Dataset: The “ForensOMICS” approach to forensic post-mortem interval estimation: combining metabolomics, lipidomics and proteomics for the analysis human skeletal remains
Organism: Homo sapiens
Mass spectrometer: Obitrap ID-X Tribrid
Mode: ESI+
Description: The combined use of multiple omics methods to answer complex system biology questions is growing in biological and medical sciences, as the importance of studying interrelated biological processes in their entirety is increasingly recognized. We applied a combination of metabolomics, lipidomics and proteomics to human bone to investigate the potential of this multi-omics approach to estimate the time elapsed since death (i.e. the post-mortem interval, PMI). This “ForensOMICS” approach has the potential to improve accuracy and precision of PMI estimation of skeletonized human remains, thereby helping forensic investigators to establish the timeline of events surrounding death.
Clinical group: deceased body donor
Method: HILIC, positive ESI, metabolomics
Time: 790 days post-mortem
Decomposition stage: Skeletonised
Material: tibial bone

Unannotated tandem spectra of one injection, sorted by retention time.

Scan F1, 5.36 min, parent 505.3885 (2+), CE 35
   peak_mz   Relative
=====================
   102.218          9
   102.683          8
   107.613          8
   108.105          8
   113.480          9
   125.166         10
   133.085         78
   134.089         10
   167.898         13
   168.044         11
   173.458        100
   173.467         32
   177.112         42
   197.203         12
   227.477         14
   359.665         14
   362.222         34
   459.281         17
   547.331         19
   591.360         15
   604.592         16
   724.100         15

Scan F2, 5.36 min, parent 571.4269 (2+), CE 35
   peak_mz   Relative
=====================
   109.451          7
   111.010         10
   117.090         13
   129.065          7
   131.520          8
   133.085         90
   134.089         15
   134.894          8
   173.459        100
   173.468         22
   177.112         41
   179.645         10
   185.789         10
   221.138         17
   228.094         11
   353.217         11
   519.920         12
  1000.594         13
  1116.977         12
  1127.710         13

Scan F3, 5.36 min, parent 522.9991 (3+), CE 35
   peak_mz   Relative
=====================
   133.085         77
   140.260         16
   150.515         18
   173.456         76
   173.465        100
   175.929         18
   177.111         60
   182.629         18
   184.488         22
   216.914         18
   221.138         41
   255.593         20
   255.810         18
   286.246         20
   364.986         22
   416.027         22
   475.032         23
   475.759         21
   712.393         29
  1040.391         23
  1078.921         23

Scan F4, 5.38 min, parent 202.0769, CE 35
   peak_mz   Relative
=====================
    58.156          3
    92.432          4
   101.350          3
   102.091          5
   106.088          4
   144.710          3
   173.453          6
   173.460         28
   173.468          9
   182.483          4
   190.667          4
   202.077        100

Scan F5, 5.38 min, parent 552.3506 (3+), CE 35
   peak_mz   Relative
=====================
   153.285          8
   168.025         11
   173.462        100
   177.111         45
   210.972          9
   214.265         10
   221.137         10
   259.605          9
   344.704         13
   353.217         10
   369.252          9
   438.094         12
   508.872         10
   535.455         66
   799.842         12
   837.762         13
  1114.839         12

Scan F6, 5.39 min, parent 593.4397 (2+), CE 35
   peak_mz   Relative
=====================
   121.243         15
   121.482         16
   130.585         18
   133.085         69
   146.582         20
   154.393         19
   173.464        100
   177.112         35
   191.283         20
   207.539         21
   210.910         23
   278.879         24
   283.865         24
   294.975         23
   306.559         27
   437.898         25
   575.678         31
   646.144         30

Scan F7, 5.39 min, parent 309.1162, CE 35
   peak_mz   Relative
=====================
    59.049         39
   143.176         17
   197.181         16
   230.745         17
   249.135         17
   261.189         18
   309.116        100

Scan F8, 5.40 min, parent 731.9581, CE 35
   peak_mz   Relative
=====================
    87.044         28
    89.060        100
   133.086         72
   177.112         30
   178.056          9
   221.138         14
   310.291         12
   470.078         11

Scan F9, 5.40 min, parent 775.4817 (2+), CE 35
   peak_mz   Relative
=====================
   132.228         10
   133.085         40
   133.761          9
   135.041         10
   147.751         10
   153.041          9
   164.599         11
   173.458        100
   177.111         14
   191.381         11
   221.137         20
   291.723         12
   376.135         12
   464.373         17
   480.074         14
   576.041         15
   973.443         14

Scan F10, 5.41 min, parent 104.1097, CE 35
   peak_mz   Relative
=====================
    58.065         15
    59.073          3
    60.080         46
   104.106        100

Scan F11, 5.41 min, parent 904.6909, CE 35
   peak_mz   Relative
=====================
    98.945         41
   105.045         46
   109.040         47
   110.034         54
   133.085        100
   141.931         63
   149.832         66
   169.003         70
   660.224         97

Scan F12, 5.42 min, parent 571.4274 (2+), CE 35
   peak_mz   Relative
=====================
   117.090         13
   133.085        100
   134.089         15
   157.917         12
   173.456         52
   173.465         80
   177.111         51
   184.660         13
   221.138         26
   221.639         23
   224.059         13
   243.150         15
   249.719         17
   278.928         15
   345.728         16
   353.216         18
   382.011         13
   385.243         16
   462.457         14
   563.413         21
   861.666         19
   904.693         16

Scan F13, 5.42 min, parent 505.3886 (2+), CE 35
   peak_mz   Relative
=====================
   101.474          8
   117.579          9
   118.857          7
   119.976          7
   124.080         11
   126.502          7
   133.085         78
   158.366          8
   165.848         10
   173.463        100
   177.111         48
   181.755          9
   221.137         15
   223.396         11
   253.249         12
   278.058         11
   315.830         11
   331.271         11
   362.222         30
   437.834         11
   547.328         15
   591.356         15

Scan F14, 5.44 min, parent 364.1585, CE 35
   peak_mz   Relative
=====================
    89.059          4
   120.080          6
   131.910          3
   132.065          6
   135.883          4
   215.246          3
   265.888          4
   283.136          3
   346.147          7
   364.158        100

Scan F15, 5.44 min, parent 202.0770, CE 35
   peak_mz   Relative
=====================
    78.906          4
    96.865          4
   118.041          4
   192.175          4
   202.077        100

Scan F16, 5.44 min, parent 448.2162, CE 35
   peak_mz   Relative
=====================
    69.957          3
    87.005          3
   171.950          4
   249.044          4
   269.162          4
   357.191          4
   403.195          9
   448.216        100

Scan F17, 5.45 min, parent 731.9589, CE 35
   peak_mz   Relative
=====================
    87.044         20
    89.060        100
   107.958         14
   120.027         13
   133.086         61
   137.014         16
   177.112         26
   240.117         13
   285.878         14

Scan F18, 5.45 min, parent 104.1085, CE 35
   peak_mz   Relative
=====================
    58.065         32
    59.073          6
    60.080         84
   104.106        100

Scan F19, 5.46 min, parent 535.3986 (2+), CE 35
   peak_mz   Relative
=====================
   127.227         34
   129.566         27
   133.085        100
   136.125         28
   147.330         34
   147.339         43
   147.349         53
   147.358         79
   147.368         53
   147.377         50
   147.432         30
   148.675         37
   158.048         28
   160.846         28
   173.461         80
   177.112         46
   328.752         39
   331.599         41
   645.240         48
   899.833         43
   899.921         54
  1049.699         45

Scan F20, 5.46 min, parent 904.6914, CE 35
   peak_mz   Relative
=====================
   106.888         49
   118.859         52
   133.086        100
   173.070         63
   176.187         71
   177.112         80
   212.996         81
   217.895         68
   222.262         74
   289.106         83
   303.013         74
   367.442         67

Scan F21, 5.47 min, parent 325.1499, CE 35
   peak_mz   Relative
=====================
    63.058         16
    70.065        100
   109.709         15
   147.848         15
   151.643         14
   152.704         16
   173.457         58
   173.466         38
   208.536         16
   215.730         16
   274.576         17
   274.596         17
   280.356         16

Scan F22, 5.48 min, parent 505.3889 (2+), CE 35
   peak_mz   Relative
=====================
   117.269         10
   119.769          9
   121.788         12
   122.551         11
   129.439         11
   130.803         12
   133.085        100
   145.897         12
   168.106         11
   173.461         48
   177.111         71
   217.936         14
   221.137         41
   265.163         13
   269.169         13
   313.970         14
   360.116         15
   362.221         46
   417.176         19
   591.362         19
   672.199         15

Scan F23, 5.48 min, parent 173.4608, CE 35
   peak_mz   Relative
=====================
    62.341         11
    63.774         13
    70.145         12
    73.297         13
    76.759         11
    78.903         12
    80.791         13
    92.412         12
    92.415         12
   128.287         13
   155.277         13
   173.458        100

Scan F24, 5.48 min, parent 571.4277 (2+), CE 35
   peak_mz   Relative
=====================
   133.085        100
   147.353         28
   147.363         26
   147.372         22
   173.457         19
   173.464         23
   177.112         54
   180.167         17
   215.083         19
   221.137         30
   258.007         17
   265.147         19
   304.003         18
   319.751         19
   342.344         22
   353.129         17
   399.471         19
   407.416         18
   428.761         23
   802.367         22
   886.249         22
  1114.812         21

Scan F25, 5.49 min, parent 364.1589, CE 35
   peak_mz   Relative
=====================
    86.060          2
    89.059          2
   120.080          4
   208.105          4
   269.249          2
   279.903          2
   319.136          5
   346.148          6
   364.158        100

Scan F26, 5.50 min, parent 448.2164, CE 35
   peak_mz   Relative
=====================
    73.028          3
    75.065          4
   110.904          3
   114.063          3
   189.227          3
   226.890          3
   250.152          5
   358.315          3
   403.194          7
   430.003          3
   448.216        100

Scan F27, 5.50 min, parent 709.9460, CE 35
   peak_mz   Relative
=====================
    87.044         24
    89.060        100
   111.851         12
   114.145         11
   133.086         53
   177.113         22
   187.150         11
   197.081         11
   242.299         12
   309.191         14
   496.271         19
   510.298         12
   608.397         19
   664.461         21

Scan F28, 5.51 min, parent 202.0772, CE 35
   peak_mz   Relative
=====================
    57.068          4
    68.059          3
   101.925          3
   125.132          4
   202.077        100

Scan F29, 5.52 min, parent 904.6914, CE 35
   peak_mz   Relative
=====================
   110.062         28
   115.868         32
   121.037         32
   124.071         35
   125.000         31
   127.115         29
   133.086        100
   145.879         34
   153.839         36
   189.017         42
   221.138         49
   236.818         48
   275.927         44
   343.898         46
   407.279         48
   466.333         56
   572.214         42
   626.017         45

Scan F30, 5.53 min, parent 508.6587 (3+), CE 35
   peak_mz   Relative
=====================
   133.085         86
   144.252         13
   152.713         12
   172.881         13
   173.457        100
   173.466         61
   177.112         56
   221.137         25
   309.062         15
   309.194         14
   335.559         15
   491.431         74
   779.914         17
   899.079         17
  1065.744         16
  1133.186         17

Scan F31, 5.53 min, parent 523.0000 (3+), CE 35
   peak_mz   Relative
=====================
   133.085        100
   135.472         22
   147.122         22
   147.333         18
   147.341         31
   147.350         47
   147.359         54
   147.369         42
   155.380         25
   159.800         26
   160.500         24
   167.751         21
   173.460         61
   177.111         89
   221.138         38
   427.453         27
   473.056         28
   569.792         27

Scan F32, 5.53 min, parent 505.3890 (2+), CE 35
   peak_mz   Relative
=====================
   102.067         14
   102.134          9
   117.090         17
   119.845         11
   133.080         14
   133.085        100
   133.257         10
   150.144         11
   150.534         13
   173.456         55
   173.466         57
   177.111         46
   221.138         24
   243.149         17
   246.552         13
   266.977         14
   317.360         17
   362.221         25
   432.017         15
   547.333         21
   622.974         16
   640.662         15

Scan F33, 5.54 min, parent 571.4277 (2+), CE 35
   peak_mz   Relative
=====================
   115.528          8
   124.836          8
   133.085        100
   134.089         10
   139.735         10
   160.202         10
   173.456         48
   173.465         67
   177.111         57
   204.851         10
   221.137         28
   344.584         11
   428.761         11
   552.620         12
   563.416         15
   625.558         13
   636.388         14

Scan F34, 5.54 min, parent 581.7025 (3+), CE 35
   peak_mz   Relative
=====================
   147.334         38
   147.343         50
   147.351         56
   147.359         88
   147.369         57
   147.377         41
   173.457         82
   173.465         62
   177.111         83
   195.394         38
   282.278         96
   519.007         45
   537.534        100
   552.752         42
   705.173         47
  1156.485         49
  1406.624         49
  1595.539         51

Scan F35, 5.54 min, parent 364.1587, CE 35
   peak_mz   Relative
=====================
   100.039          3
   120.080          4
   124.937          3
   124.984          3
   132.065          5
   151.096          4
   185.786          3
   208.104          4
   231.129          3
   232.116          3
   307.360          3
   319.136          4
   346.148          8
   364.158        100

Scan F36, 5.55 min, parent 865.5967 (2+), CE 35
   peak_mz   Relative
=====================
   165.134         16
   173.455         57
   173.465        100
   177.111         26
   181.371         16
   199.103         16
   220.079         17
   235.801         19
   388.530         19
   535.572         25
   588.467         18
   594.194         21
   691.872         23
   833.975         22
   918.656         18
   964.570         20
  1189.095         21
  1457.547         22

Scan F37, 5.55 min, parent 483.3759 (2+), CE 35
   peak_mz   Relative
=====================
    97.657         26
    97.936         21
   111.477         26
   114.576         24
   133.085        100
   147.332         34
   147.342         32
   147.351         56
   147.362         67
   147.371         61
   147.381         42
   148.589         32
   150.525         32
   165.081         32
   173.458         52
   173.465         51
   177.111         58
   189.372         35
   221.137         41
   340.210         38
   480.259         49
   737.906         44

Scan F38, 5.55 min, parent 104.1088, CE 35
   peak_mz   Relative
=====================
    58.065         15
    59.073          4
    60.080         51
   104.106        100

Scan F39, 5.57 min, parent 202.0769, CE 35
   peak_mz   Relative
=====================
    82.508          3
    86.785          3
    98.210          3
    99.250          3
   120.047          3
   126.737          3
   147.335          3
   147.344          4
   147.355          7
   147.363          4
   147.373          4
   147.383          3
   154.426          3
   162.127          3
   168.634          3
   171.575          3
   173.459          6
   202.077        100

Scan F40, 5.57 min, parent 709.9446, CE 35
   peak_mz   Relative
=====================
    87.044         20
    89.060        100
    94.100         11
   107.143         11
   132.860         10
   133.086         66
   166.962         13
   167.983         13
   177.112         23
   193.073         12
   217.955         11
   439.205         12
   496.270         18
   552.335         19
   608.396         24
   664.459         27

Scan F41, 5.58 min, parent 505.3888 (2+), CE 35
   peak_mz   Relative
=====================
   108.112          5
   108.440          5
   114.259          6
   129.382          6
   133.085         75
   173.454         24
   173.464        100
   177.111         37
   199.041          6
   199.124          8
   221.091          6
   221.138         16
   260.230          7
   278.364          8
   362.221         24
   401.332          7
   591.355         11
   817.638          9
   916.087         10

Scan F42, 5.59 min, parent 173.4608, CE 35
   peak_mz   Relative
=====================
    55.453         50
    56.125         47
    63.214         47
    69.494         49
    70.065         56
    70.155         53
    73.985         46
    76.289         49
    80.203         47
    82.204         47
    90.806         55
    91.371         51
    94.030         48
   110.508         54
   118.198         44
   124.186         53
   126.281         54
   173.464        100

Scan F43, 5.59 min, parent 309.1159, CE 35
   peak_mz   Relative
=====================
    59.049         29
   131.014          9
   131.031         11
   173.093         10
   275.087          9
   291.205          9
   298.906          9
   309.116        100

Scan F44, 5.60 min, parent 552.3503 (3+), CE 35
   peak_mz   Relative
=====================
   145.427          8
   173.408          9
   173.461        100
   177.111         30
   179.893          9
   199.125         19
   199.756          9
   221.137         26
   243.150          9
   245.735         10
   262.638          9
   283.174         18
   535.456         46
   770.623         11
  1489.030         11

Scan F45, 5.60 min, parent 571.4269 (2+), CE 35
   peak_mz   Relative
=====================
   133.085        100
   147.348         13
   147.356         23
   147.366         17
   173.461         35
   177.112         60
   199.125         13
   221.137         17
   221.639         12
   222.651         14
   239.961         14
   298.410         12
   330.564         15
   395.880         12
   441.124         15
   451.516         15
   616.898         15
   680.409         16
   697.440         18
   720.799         13
   798.665         15
   975.550         15

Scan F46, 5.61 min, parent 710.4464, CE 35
   peak_mz   Relative
=====================
    83.886         15
    87.044         37
    89.060        100
   133.086         42
   165.171         13
   177.112         27
   291.344         14
   306.682         16
   310.735         14
   333.764         15

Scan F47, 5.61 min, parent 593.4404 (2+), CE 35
   peak_mz   Relative
=====================
   110.295          5
   129.327          7
   133.085         33
   134.089          8
   149.159          8
   172.034          8
   173.460        100
   177.111         21
   177.177          8
   203.446          9
   304.864         10
   305.758          9
   333.867         10
   400.947          9
   506.037         10
   885.512         12
   906.709         10
   956.139         13

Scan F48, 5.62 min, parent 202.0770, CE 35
   peak_mz   Relative
=====================
    60.078          3
   138.025          3
   149.903          3
   166.894          3
   202.077        100

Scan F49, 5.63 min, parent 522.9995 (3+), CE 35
   peak_mz   Relative
=====================
   133.085         54
   161.260          9
   169.750          9
   173.455         22
   173.464        100
   173.667          8
   174.291          8
   177.111         28
   199.125         17
   221.138         20
   229.178         10
   248.115         12
   304.091         11
   307.109         11
   346.903         11
   442.264         12
   444.941         12
   868.107         13
  1120.395         12
  1287.943         13

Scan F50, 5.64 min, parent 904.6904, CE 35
   peak_mz   Relative
=====================
   119.154         41
   123.093         47
   133.085        100
   136.932         42
   177.885         45
   199.890         54
   229.796         57
   244.122         53
   321.001         65
   321.808         74
   332.263         56
   427.810         64
   877.244         79

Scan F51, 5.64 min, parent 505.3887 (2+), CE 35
   peak_mz   Relative
=====================
   103.433         18
   108.016         19
   110.026         21
   119.540         27
   121.144         24
   121.754         24
   133.085        100
   135.477         20
   140.390         23
   147.338         26
   147.348         40
   147.357         62
   147.367         38
   147.376         29
   147.386         31
   173.457         40
   173.464         54
   177.112         56
   221.137         55
   232.520         32
   257.527         30
   264.793         33

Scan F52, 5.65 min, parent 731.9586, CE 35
   peak_mz   Relative
=====================
    87.044         23
    89.060        100
   131.070         10
   133.086         77
   140.999          9
   146.820          9
   151.921          9
   177.113         39
   206.067         10
   221.139         20
   309.192         11
   361.249          9
   381.467          8
   569.253         10
   594.163          9
   656.896          8

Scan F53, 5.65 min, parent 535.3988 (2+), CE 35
   peak_mz   Relative
=====================
   102.118         25
   133.085        100
   134.089         29
   147.344         49
   147.353         45
   147.363         51
   147.372         51
   147.382         34
   153.273         27
   167.427         27
   173.463         81
   175.217         29
   177.111         60
   301.195         34
   313.391         32
   376.103         42
   458.304         40
   471.794         45
   489.804         44
   539.377         40
   590.054         43
   838.945         36

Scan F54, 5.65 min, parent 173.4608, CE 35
   peak_mz   Relative
=====================
    55.589         23
    57.032         24
    69.952         23
    70.065         40
    83.676         24
   109.174         26
   128.584         22
   150.574         26
   153.655         23
   173.459        100

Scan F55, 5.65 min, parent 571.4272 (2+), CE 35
   peak_mz   Relative
=====================
   110.138          6
   112.726          6
   121.257          6
   133.085         71
   173.460        100
   175.041          9
   177.111         38
   178.113          9
   179.249          8
   191.317          8
   199.038          8
   221.137         17
   226.016          9
   352.080         12
   385.368         11
   412.775         10
   428.764         20
   457.879         12
   485.757         12
   563.415         13
   706.250         13
   949.707         12

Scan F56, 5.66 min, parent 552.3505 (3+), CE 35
   peak_mz   Relative
=====================
   149.366         12
   173.455         39
   173.464        100
   177.111         50
   182.615         13
   183.897         12
   221.137         32
   306.648         16
   395.317         14
   405.319         14
   535.455         69
   562.652         14
   723.763         16
   992.481         15
  1080.236         16
  1621.162         15

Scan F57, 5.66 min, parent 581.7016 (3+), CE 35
   peak_mz   Relative
=====================
   147.345         44
   147.353         71
   147.362         54
   147.372         54
   147.379         33
   173.462         69
   177.111        100
   183.678         31
   221.137         90
   264.512         38
   265.163         38
   282.278         77
   359.058         37
   411.957         36
   513.059         40
   537.534         94
   563.791         53
   602.075         46
   844.993         38
  1332.848         47
  1383.926         42
  1405.035         38

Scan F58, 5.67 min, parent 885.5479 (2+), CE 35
   peak_mz   Relative
=====================
   143.413         46
   145.937         48
   147.337         65
   147.345         65
   147.354         95
   147.363        100
   147.372         78
   147.380         67
   147.437         54
   157.912         50
   160.170         47
   173.459         92
   173.467         59
   176.604         59
   181.105         66
   237.699         59
   251.037         61
   373.208         76
   530.153         72
  1141.855         71
  1638.059         79

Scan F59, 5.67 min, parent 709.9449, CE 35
   peak_mz   Relative
=====================
    87.044         52
    89.060        100
   131.071         17
   133.086         78
   177.113         33
   183.021         18
   239.011         15
   251.267         16
   271.846         17
   303.184         18
   495.266         23
   496.273         26
   542.920         23
   608.394         18
   652.755         19
   664.464         23

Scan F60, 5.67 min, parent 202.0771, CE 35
   peak_mz   Relative
=====================
    62.185          3
    65.756          3
    70.183          3
    95.380          3
   104.148          3
   115.774          3
   165.029          4
   173.461         25
   202.077        100

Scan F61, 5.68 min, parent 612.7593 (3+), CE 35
   peak_mz   Relative
=====================
   151.216         31
   166.551         34
   173.461         86
   177.112         74
   183.833         30
   224.113         36
   228.470         35
   244.869         37
   245.702         35
   305.993         39
   428.694         39
   492.628         38
   493.051         39
   527.372         48
   544.263         39
   595.476        100
   642.756         53
   737.838         41
   810.743         42
   843.311         45
  1103.193         43
  1474.422         49

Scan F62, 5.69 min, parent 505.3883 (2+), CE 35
   peak_mz   Relative
=====================
   127.003          7
   133.021          7
   133.086         63
   145.691          8
   161.559          9
   173.463        100
   176.734          9
   177.112         28
   199.124         12
   362.222         18
   371.602         10
   377.413         12
   405.618         10
   409.320         11
   503.305         20
   544.264         10
   591.359         16
   599.321          9
   608.381         11
   625.698         10
   863.818         12
   989.752         10

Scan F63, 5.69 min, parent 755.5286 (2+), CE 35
   peak_mz   Relative
=====================
   133.085         26
   134.970          8
   163.040          8
   165.165         11
   173.460        100
   177.111         12
   221.241         11
   316.597         10
   381.426         13
   444.515         12
   496.617         13
   630.217         12
   646.954         13
  1180.508         12
